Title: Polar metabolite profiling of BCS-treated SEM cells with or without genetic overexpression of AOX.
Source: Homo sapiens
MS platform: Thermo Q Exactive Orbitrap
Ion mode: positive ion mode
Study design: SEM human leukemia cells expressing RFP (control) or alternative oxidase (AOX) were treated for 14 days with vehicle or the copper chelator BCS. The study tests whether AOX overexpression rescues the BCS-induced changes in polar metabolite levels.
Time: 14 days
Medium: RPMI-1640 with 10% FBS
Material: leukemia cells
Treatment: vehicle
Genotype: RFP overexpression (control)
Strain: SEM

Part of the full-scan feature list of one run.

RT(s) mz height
523 110.071 6.0e5
523 401.212 1.1e5
523 322.123 8.2e4
523 187.069 8.0e4
523 210.042 7.0e4
523 95.060 4.9e4
523 207.159 4.9e4
523 177.054 4.8e4
523 708.504 4.8e4
523 306.098 4.6e4
523 140.126 4.2e4
525 157.073 1.3e5
525 158.165 1.2e5
525 184.180 1.1e5
525 461.357 1.1e5
525 117.076 8.1e4
525 252.997 7.3e4
525 117.082 7.0e4
525 256.175 6.7e4
525 139.018 6.6e4
525 141.138 6.2e4
525 317.180 6.2e4
525 178.159 6.0e4
525 370.195 5.6e4
525 216.122 5.1e4
525 159.149 4.6e4
525 400.252 4.5e4
525 172.141 4.1e4
526 164.091 4.3e5
526 128.143 4.0e5
526 176.091 2.8e5
526 343.151 1.3e5
526 366.130 1.0e5
526 328.010 7.6e4
526 138.091 6.1e4
526 262.033 5.6e4
526 147.091 5.3e4
526 120.044 4.4e4
526 471.171 3.9e4
528 123.040 2.0e5
528 358.070 1.4e5
528 202.180 1.1e5
528 190.049 8.6e4
528 452.320 8.3e4
528 377.048 8.1e4
528 116.107 6.8e4
528 196.126 6.8e4
528 139.111 6.4e4
528 123.099 6.2e4
528 219.174 5.5e4
528 197.117 4.8e4
528 372.115 4.5e4
528 229.118 4.2e4
529 124.999 3.9e5
529 133.073 2.5e5
529 371.040 2.2e5
529 612.165 1.6e5
529 375.196 1.5e5
529 610.177 9.4e4
529 332.146 6.6e4
529 436.339 5.6e4
529 121.086 5.0e4
531 175.072 4.1e5
531 294.108 3.3e5
531 362.082 3.0e5
531 135.095 2.2e5
531 284.105 1.9e5
531 296.064 1.4e5
531 176.080 9.6e4
531 114.066 8.5e4
531 97.991 7.9e4
531 463.144 6.9e4
531 253.179 6.5e4
532 86.096 1.2e5
532 272.138 1.1e5
532 115.123 8.9e4
532 141.091 7.5e4
532 684.194 7.4e4
532 107.070 7.3e4
534 124.999 6.3e5
534 251.123 4.0e5
534 259.107 3.8e5
534 290.134 2.3e5
534 71.073 1.4e5
534 297.091 1.3e5
534 120.044 1.1e5
534 167.092 1.0e5
534 309.128 8.4e4
534 91.054 7.6e4
534 71.085 7.4e4
535 204.043 5.4e5
535 214.032 5.3e5
535 173.055 3.5e5
535 416.059 2.9e5
535 430.106 2.3e5
535 98.984 2.3e5
535 230.078 2.1e5
535 233.026 2.1e5
535 319.062 1.9e5
535 297.056 1.8e5
535 296.096 1.6e5
535 367.036 1.5e5
535 405.207 1.4e5
535 488.233 1.2e5
535 181.122 8.5e4
535 293.195 7.5e4
535 71.072 4.9e4
537 190.034 4.7e5
537 523.046 4.4e5
537 273.018 3.1e5
537 399.031 2.0e5
537 128.034 2.0e5
537 84.042 1.7e5
537 633.062 1.5e5
537 439.032 1.5e5
537 111.055 1.4e5
537 277.102 1.3e5
537 458.085 1.2e5
537 377.987 1.0e5
537 87.104 7.9e4
537 430.227 7.5e4
538 144.982 5.8e5
538 148.003 5.6e5
538 773.068 4.8e5
538 398.030 3.8e5
538 387.034 3.4e5
538 146.044 3.3e5
538 626.074 2.9e5
538 208.045 2.9e5
538 414.058 2.4e5
538 108.011 2.3e5
538 500.054 2.2e5
538 736.096 1.8e5
538 751.084 1.2e5
538 508.052 9.6e4
538 758.211 8.3e4
540 501.065 4.9e5
540 156.029 4.7e5
540 333.568 4.0e5
540 275.087 2.9e5
540 376.050 2.2e5
540 146.980 2.2e5
540 253.032 1.8e5
540 258.054 1.6e5
540 284.096 1.6e5
540 293.040 1.6e5
540 195.053 1.6e5
540 143.048 1.5e5
540 449.035 1.4e5
540 215.066 1.4e5
540 525.043 1.2e5
540 366.065 1.2e5
540 245.065 1.1e5
540 143.154 8.8e4
540 287.047 7.7e4
541 338.340 5.4e5
541 206.065 3.8e5
541 167.048 3.2e5
541 611.080 3.0e5
541 389.010 2.4e5
541 214.995 2.4e5
541 127.021 2.2e5
541 218.065 2.1e5
541 240.047 2.0e5
541 362.019 1.9e5
541 861.106 1.7e5
541 176.055 1.7e5
541 304.247 1.1e5
541 417.067 8.7e4
541 140.034 8.3e4
541 610.083 7.9e4
542 278.086 3.8e5
542 115.039 2.4e5
542 126.017 1.7e5
542 178.070 1.1e5
542 437.090 1.0e5
542 433.106 9.6e4
542 214.071 8.7e4
544 111.007 6.3e5
544 166.071 5.6e5
544 430.062 4.2e5
544 418.959 4.0e5
544 351.054 3.0e5
544 322.075 2.1e5
544 386.091 2.1e5
544 203.066 2.0e5
544 92.016 1.7e5
544 247.092 1.7e5
544 168.011 1.5e5
544 292.113 1.2e5
544 237.107 1.1e5
544 115.094 1.0e5
544 324.022 9.5e4
544 211.064 9.3e4
544 222.097 8.9e4
544 121.069 8.1e4
544 131.034 8.0e4
544 182.044 7.0e4
545 413.036 3.1e5
545 393.080 2.5e5
